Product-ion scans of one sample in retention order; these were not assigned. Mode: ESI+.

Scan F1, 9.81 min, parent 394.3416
MZ = [68.066,90.978,93.057,101.087,106.071,130.995,133.088,134.095,135.098,153.053,183.044,184.071,190.910,200.115,215.869,250.121,258.930,291.786,306.897,322.251,323.255,324.268,355.247,368.079,370.677,374.938,392.232,394.342];
h = [0.70,0.68,0.60,0.73,0.60,0.59,0.94,12.74,1.70,0.70,0.58,1.04,0.62,0.61,0.60,0.63,0.59,0.67,0.63,4.00,5.58,0.61,0.87,0.64,0.62,0.60,0.62,100.00];

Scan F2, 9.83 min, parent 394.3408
MZ = [58.000,77.950,94.064,109.101,120.885,134.095,135.101,149.111,150.028,151.155,158.083,158.961,172.102,174.171,187.027,199.026,213.163,252.165,264.272,295.283,322.251,323.255,325.079,336.295,350.796,385.995,387.324,394.342];
h = [1.44,1.47,1.94,2.19,1.99,36.40,3.13,1.64,1.59,1.47,1.52,1.84,1.67,1.47,1.69,1.69,1.62,1.89,2.46,1.52,9.03,7.21,2.01,1.59,1.74,1.64,1.57,100.00];

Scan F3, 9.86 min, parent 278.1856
MZ = [87.045,95.085,105.067,107.081,115.051,117.073,121.033,123.120,130.087,132.909,149.022,150.025,156.080,161.013,167.029,172.098,178.073,183.063,191.087,192.091,201.046,202.074,203.084,205.102,215.178,217.856,218.110,219.055];
h = [18.74,10.21,15.25,8.81,8.53,8.95,12.87,11.05,9.51,9.79,100.00,11.47,8.39,8.81,10.07,9.37,10.49,8.81,17.63,10.07,27.12,9.79,10.21,9.37,11.19,8.53,15.81,16.64];

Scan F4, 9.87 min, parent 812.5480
MZ = [87.042,109.117,117.091,138.971,139.074,145.085,147.077,157.121,175.130,184.071,200.118,203.125,204.142,234.177,261.166,271.929,279.172,294.707,359.194,375.238,428.236,500.067,565.054,626.546,644.453,650.452,748.549,766.488];
h = [20.72,14.99,24.27,9.58,10.36,12.52,10.66,11.44,31.69,100.00,10.36,30.76,12.99,10.05,14.69,10.20,10.05,9.89,12.52,11.13,10.82,9.74,11.13,12.52,10.51,9.43,9.89,9.43];

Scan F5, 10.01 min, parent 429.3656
MZ = [101.061,105.066,107.965,123.122,138.098,139.075,143.088,158.965,159.079,163.112,165.088,166.136,175.110,177.088,177.132,179.106,184.885,187.111,191.103,199.059,201.129,205.120,233.147,261.177,365.098,427.300,427.344,429.363];
h = [8.12,8.22,10.66,7.92,7.51,8.02,8.02,7.41,8.33,19.19,100.00,7.71,12.38,25.07,8.22,7.51,12.49,10.56,27.32,7.41,14.21,24.88,11.17,11.17,11.37,21.02,9.24,14.62];

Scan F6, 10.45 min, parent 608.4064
MZ = [80.948,142.944,147.006,164.925,190.902,194.157,197.074,225.066,269.026,271.117,287.079,308.292,311.950,327.220,335.049,350.432,373.227,379.226,429.269,473.155,473.266,494.843,518.498,565.257,576.999,606.466,606.675,608.406];
h = [4.64,4.19,6.44,4.27,4.27,3.67,4.12,3.82,3.74,4.64,4.12,4.12,3.74,5.69,4.19,3.59,3.52,3.82,4.12,4.57,4.42,5.31,3.97,6.59,3.44,4.79,4.79,100.00];

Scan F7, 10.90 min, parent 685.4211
MZ = [87.041,115.076,117.087,140.071,172.106,175.128,177.012,245.123,299.054,313.201,342.761,345.198,365.726,375.265,401.250,438.265,476.931,530.329,539.335,549.184,554.349,622.424,660.455,682.522,682.584,683.429,683.509,685.421];
h = [3.25,4.57,7.10,3.19,3.80,3.96,3.63,3.47,3.19,3.63,3.30,3.74,3.36,3.25,3.36,3.91,3.74,3.63,3.36,3.58,3.63,4.57,3.91,3.63,3.30,3.96,13.54,100.00];

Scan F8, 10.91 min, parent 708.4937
MZ = [247.195,285.710,291.232,296.238,299.064,301.154,302.214,327.219,439.195,440.193,495.254,495.329,496.258,496.409,497.256,513.274,550.280,551.316,552.316,552.453,553.323,607.378,608.382,609.385,663.439,664.441,665.440,705.451];
h = [8.94,3.89,4.25,4.01,3.95,3.95,4.07,3.83,20.73,4.44,91.11,9.48,30.15,4.14,7.35,4.68,5.11,95.51,43.70,4.68,11.85,79.39,42.07,8.39,100.00,56.79,17.57,4.14];

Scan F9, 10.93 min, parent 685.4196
MZ = [157.119,495.257,496.258,497.262,552.315,553.324,608.380,609.385,664.443,665.445,666.449,683.502,685.420];
h = [0.84,0.83,1.18,1.14,0.85,1.33,0.65,2.07,0.88,0.99,0.65,0.68,100.00];

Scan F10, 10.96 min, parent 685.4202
MZ = [87.043,133.083,148.976,177.112,247.966,268.046,289.147,382.154,415.031,432.412,439.212,441.192,441.253,461.938,496.255,507.341,512.990,541.145,552.317,553.324,553.445,608.377,609.385,665.447,666.467,680.756,683.517,685.419];
h = [1.07,1.15,0.95,0.95,0.94,1.13,1.18,0.95,1.05,1.08,1.25,1.17,1.00,0.97,2.36,0.94,1.08,0.99,1.25,2.64,0.94,1.62,1.89,2.43,1.13,2.02,2.25,100.00];

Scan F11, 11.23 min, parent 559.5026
MZ = [121.060,139.105,155.083,169.041,179.061,181.040,195.093,231.090,242.932,255.054,257.122,258.111,259.102,277.244,307.185,315.180,327.221,335.245,381.174,445.907,511.894,513.438,514.402,548.478,556.491,557.431,557.871,559.502];
h = [2.10,2.06,2.39,2.06,2.06,2.23,1.89,2.14,1.93,1.85,2.27,1.89,1.85,2.02,2.73,2.73,2.10,1.85,2.39,2.44,2.56,2.35,1.97,2.27,2.18,3.36,2.06,100.00];

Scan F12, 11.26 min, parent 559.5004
MZ = [158.954,195.074,197.078,198.079,216.921,220.995,226.947,252.967,255.112,257.106,280.258,282.288,317.198,326.186,341.138,345.185,353.152,380.169,405.796,468.402,494.390,512.070,513.242,513.407,515.319,556.562,557.378,559.500];
h = [3.30,4.81,4.72,3.30,5.43,4.90,3.30,8.01,5.26,4.45,4.18,3.74,3.92,5.61,5.34,4.18,3.30,4.18,5.43,3.56,3.30,4.10,3.92,3.47,4.01,4.28,3.56,100.00];

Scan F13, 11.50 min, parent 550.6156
MZ = [127.015,163.074,177.109,180.028,198.071,213.010,231.045,266.025,273.104,283.168,284.283,298.341,303.102,337.192,339.240,355.222,363.141,366.102,409.175,427.807,446.362,503.364,517.262,525.914,532.541,548.317,548.438,550.614];
h = [10.35,10.16,8.71,10.71,8.71,12.71,9.08,10.35,12.89,9.25,9.08,23.23,7.98,8.71,8.35,14.70,9.25,11.80,11.43,10.53,7.98,7.81,7.81,11.07,8.53,9.44,10.53,100.00];

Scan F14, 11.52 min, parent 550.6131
MZ = [128.138,139.115,177.048,181.943,190.957,191.023,199.107,214.003,237.143,240.217,279.188,285.195,298.343,301.040,319.174,335.181,371.235,398.172,415.278,441.236,460.418,461.242,481.128,541.741,546.011,547.256,547.719,550.615];
h = [6.96,6.65,8.81,8.65,10.05,7.88,8.04,8.19,9.89,6.96,6.49,9.12,9.89,7.73,11.13,8.97,8.50,6.96,8.19,7.88,8.34,6.80,11.44,8.34,8.81,6.96,8.97,100.00];

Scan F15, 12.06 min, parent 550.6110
MZ = [90.012,109.098,173.031,177.108,194.064,196.099,205.102,223.106,298.339,309.260,310.219,310.299,313.181,315.182,326.016,363.404,388.225,405.157,422.259,465.256,471.080,476.406,482.203,485.938,525.601,547.983,548.292,550.611];
h = [6.59,10.46,9.03,5.30,5.01,5.73,6.16,7.88,10.03,6.73,7.02,6.88,6.88,5.59,8.17,7.02,5.01,7.74,6.02,5.01,4.73,6.45,8.59,5.16,4.73,4.87,5.59,100.00];

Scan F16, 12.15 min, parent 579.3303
MZ = [172.084,242.111,283.163,283.255,283.284,298.265,387.227,447.435,462.299,471.408,526.984,533.332,534.549,576.407,577.329,579.334];
h = [10.71,13.27,13.53,14.28,12.24,9.95,11.99,8.16,12.76,10.71,8.93,10.71,9.95,7.65,6.12,100.00];

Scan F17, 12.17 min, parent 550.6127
MZ = [101.067,145.100,152.137,177.090,239.123,265.091,283.197,298.339,313.118,323.184,371.095,410.199,472.428,484.419,546.923,547.398,550.608];
h = [10.23,7.14,9.42,7.79,7.46,8.61,9.58,7.79,8.76,7.63,9.58,5.36,5.52,5.36,6.49,5.03,100.00];

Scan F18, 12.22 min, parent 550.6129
MZ = [151.116,157.092,170.103,181.123,200.134,245.099,247.092,260.159,264.260,291.224,294.085,305.198,361.225,367.166,380.382,400.308,405.343,414.920,417.247,427.287,434.479,493.311,504.325,514.023,547.330,548.319,548.357,550.615];
h = [7.76,9.88,8.82,6.70,7.59,7.59,6.52,8.29,7.23,7.41,7.23,6.52,6.88,7.76,7.23,9.17,9.17,9.34,7.23,11.82,9.00,12.70,7.23,10.05,9.52,6.88,6.70,100.00];

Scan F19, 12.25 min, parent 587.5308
MZ = [196.094,209.070,209.128,215.164,286.259,295.149,301.808,384.120,395.161,398.734,434.404,517.286,531.387,587.527];
h = [7.67,7.54,4.23,7.81,8.20,6.48,5.29,4.76,6.48,5.29,9.52,4.23,3.97,100.00];

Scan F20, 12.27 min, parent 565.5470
MZ = [137.128,186.111,218.821,240.148,281.288,282.272,282.339,283.271,284.280,298.869,299.294,300.297,308.960,309.317,309.351,310.301,310.699,311.307,311.354,312.299,327.327,452.123,477.239,495.821,503.262,517.213,548.579,563.365];
h = [11.61,8.28,5.74,10.02,27.76,58.74,6.94,27.51,8.28,5.74,24.83,8.54,8.54,31.25,9.08,100.00,6.54,26.17,7.34,13.88,24.83,6.27,6.14,8.14,7.07,6.01,6.14,6.94];

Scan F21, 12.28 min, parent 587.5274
MZ = [200.094,237.105,283.263,285.261,296.106,319.147,394.845,428.216,459.333,476.979,566.106,579.546,584.342,587.530];
h = [7.79,7.97,5.62,8.87,7.61,11.05,8.70,7.97,8.15,7.43,5.80,7.24,7.24,100.00];

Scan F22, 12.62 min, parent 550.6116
MZ = [135.115,137.056,137.168,195.059,221.067,227.135,235.274,270.297,277.078,281.189,283.163,286.063,289.138,299.349,310.156,323.998,379.230,411.250,459.660,464.253,479.199,503.106,520.686,526.198,537.083,547.348,548.322,550.608];
h = [7.34,12.52,11.52,12.52,7.68,5.51,5.34,8.68,8.35,6.18,6.01,5.18,7.18,6.51,7.18,6.18,5.18,7.01,10.35,5.84,6.34,5.68,8.35,6.51,9.52,9.68,8.01,100.00];

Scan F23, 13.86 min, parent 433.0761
MZ = [90.971,142.163,158.962,165.088,167.004,177.006,197.104,217.115,226.940,227.050,244.071,263.156,267.040,297.137,303.161,317.209,321.062,321.126,333.105,333.181,364.216,365.089,366.092,367.151,377.136,406.180,430.309,431.272];
h = [13.79,11.49,12.32,9.69,8.54,8.70,8.37,9.36,8.54,9.52,7.71,8.04,10.35,8.54,8.04,7.88,7.88,7.56,9.36,8.37,10.18,100.00,18.88,10.68,7.88,11.00,9.03,9.69];

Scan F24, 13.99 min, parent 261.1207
MZ = [79.905,90.968,105.063,107.082,108.035,119.083,121.063,128.054,129.062,134.099,147.073,147.109,148.068,159.118,161.090,164.113,167.067,181.105,183.084,189.082,191.006,206.109,209.079,210.796,219.048,220.159,259.102,261.120];
h = [10.41,8.50,9.39,8.80,7.77,11.58,9.09,8.36,7.77,8.65,8.94,8.06,8.50,8.80,20.83,9.09,9.97,8.50,15.25,17.88,8.36,16.56,8.36,9.97,8.36,13.34,10.41,100.00];

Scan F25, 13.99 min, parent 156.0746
MZ = [80.044,96.948,104.043,106.056,115.052,117.050,128.056,129.062,130.060,142.056,144.065,146.055,153.134,154.062,154.140,156.074];
h = [9.67,6.85,6.98,5.14,7.22,6.37,10.41,8.81,6.00,9.06,7.46,4.90,5.75,7.46,6.73,100.00];

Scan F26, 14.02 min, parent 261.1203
MZ = [94.061,105.066,107.059,122.060,123.038,128.084,133.095,136.079,143.082,145.062,147.077,158.964,161.090,164.075,164.100,179.100,189.084,192.156,205.131,206.114,217.150,218.133,220.129,220.159,222.125,242.071,245.141,261.119];
h = [9.57,22.72,9.43,16.58,23.00,10.00,13.15,10.57,9.72,18.43,14.86,11.00,56.45,10.28,13.71,19.57,35.42,9.86,11.43,11.86,14.71,12.72,15.15,14.43,10.00,10.14,28.71,100.00];

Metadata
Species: Homo sapiens
Mass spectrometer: maXis
Material: breast milk
Method: RPLC positive mode, maXis impact HD
Dataset: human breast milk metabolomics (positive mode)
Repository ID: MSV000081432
